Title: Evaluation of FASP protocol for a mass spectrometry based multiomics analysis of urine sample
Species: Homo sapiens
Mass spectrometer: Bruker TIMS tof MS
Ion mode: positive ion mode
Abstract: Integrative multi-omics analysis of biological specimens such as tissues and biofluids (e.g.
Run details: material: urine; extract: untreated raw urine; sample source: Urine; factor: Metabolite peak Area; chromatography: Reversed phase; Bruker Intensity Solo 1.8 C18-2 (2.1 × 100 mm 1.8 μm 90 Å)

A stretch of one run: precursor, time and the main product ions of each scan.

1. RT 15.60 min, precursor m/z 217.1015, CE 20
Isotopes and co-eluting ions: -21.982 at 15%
40.431:999 93.314:999 93.647:999 123.565:999 153.988:999 166.626:999 179.175:999 194.518:999 198.497:999 209.469:999 213.303:999

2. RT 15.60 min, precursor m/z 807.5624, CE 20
41.038:57 57.070:55 146.979:257 184.070:999 185.074:124 206.053:52 524.363:62 601.506:43 603.521:74 623.484:48 624.556:43 625.514:80 625.567:42 626.581:79 693.855:53 749.502:94 751.564:69 773.496:42 780.543:71 782.555:136 787.590:42 807.556:105

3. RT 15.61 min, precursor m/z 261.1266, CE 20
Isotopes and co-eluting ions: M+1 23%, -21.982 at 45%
41.001:155 45.030:155 78.023:155 81.072:155 110.988:155 161.118:155 261.127:999

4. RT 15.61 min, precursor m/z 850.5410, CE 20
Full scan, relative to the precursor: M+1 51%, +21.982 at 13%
146.979:999 184.070:472 285.222:272 465.251:318 480.383:318 554.935:354 576.499:318 577.517:608 599.495:808 600.482:381 666.608:409 721.467:636 723.484:863 780.539:926 781.546:363 781.598:327 782.554:554 783.560:390 825.058:345 834.618:309 848.525:518 850.544:672

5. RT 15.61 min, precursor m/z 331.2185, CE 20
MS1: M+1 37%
54.025:86 58.031:86 75.025:471 75.938:86 93.895:86 184.920:86 199.060:86 241.177:86 313.265:163 314.719:86 318.927:86 331.222:999

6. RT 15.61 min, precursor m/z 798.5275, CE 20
86.095:48 124.999:44 146.979:102 184.070:999 185.072:37 209.082:37 363.977:44 398.452:36 421.042:36 470.204:38 608.565:48 745.436:51 759.557:56 761.564:38 776.689:38 777.018:37 782.550:42 783.559:53 784.578:41 796.515:109 796.599:35 798.535:87

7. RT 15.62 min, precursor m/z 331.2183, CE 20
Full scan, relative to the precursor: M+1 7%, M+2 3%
40.961:430 80.088:62 94.102:62 123.061:62 123.113:284 125.144:62 139.845:62 182.897:62 189.241:62 221.093:243 280.883:62 281.745:62 302.700:62 313.730:62 331.221:999

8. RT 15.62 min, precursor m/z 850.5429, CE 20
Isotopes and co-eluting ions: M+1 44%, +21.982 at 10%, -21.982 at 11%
44.048:289 86.101:486 146.981:473 184.071:434 197.127:256 365.103:270 544.491:302 558.844:250 571.465:408 599.494:808 725.485:355 726.552:250 741.657:276 750.565:276 780.539:999 781.538:486 782.565:408 783.558:414 792.401:263 848.303:388 848.524:427 850.550:756

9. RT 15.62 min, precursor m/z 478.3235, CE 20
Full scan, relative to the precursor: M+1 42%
44.049:947 90.974:224 100.994:155 163.015:706 164.917:999 206.217:155 226.080:654 271.750:155 291.192:689 292.894:155 302.907:155 303.958:155 314.669:155 426.023:155 431.105:155 442.034:155 446.682:155 447.204:155 478.320:982

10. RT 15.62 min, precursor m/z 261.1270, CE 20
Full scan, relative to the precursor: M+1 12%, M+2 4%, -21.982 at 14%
59.047:198 108.977:42 118.103:42 127.050:250 190.949:42 203.100:155 261.129:999

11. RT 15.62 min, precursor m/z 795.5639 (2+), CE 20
41.026:158 86.097:149 146.981:217 162.953:160 165.163:93 171.906:107 176.990:90 184.071:999 191.177:101 576.505:112 622.545:92 755.535:92 780.543:269 781.535:133 782.553:233 783.553:97 793.539:97 793.600:120 797.521:105 798.529:191 808.569:183 809.568:139

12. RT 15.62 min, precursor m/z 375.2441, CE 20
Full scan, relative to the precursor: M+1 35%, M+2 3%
43.055:124 128.059:82 182.993:17 184.072:84 227.121:17 237.159:64 280.236:17 287.070:17 294.041:17 331.969:17 343.057:17 354.273:17 368.893:17 375.245:999
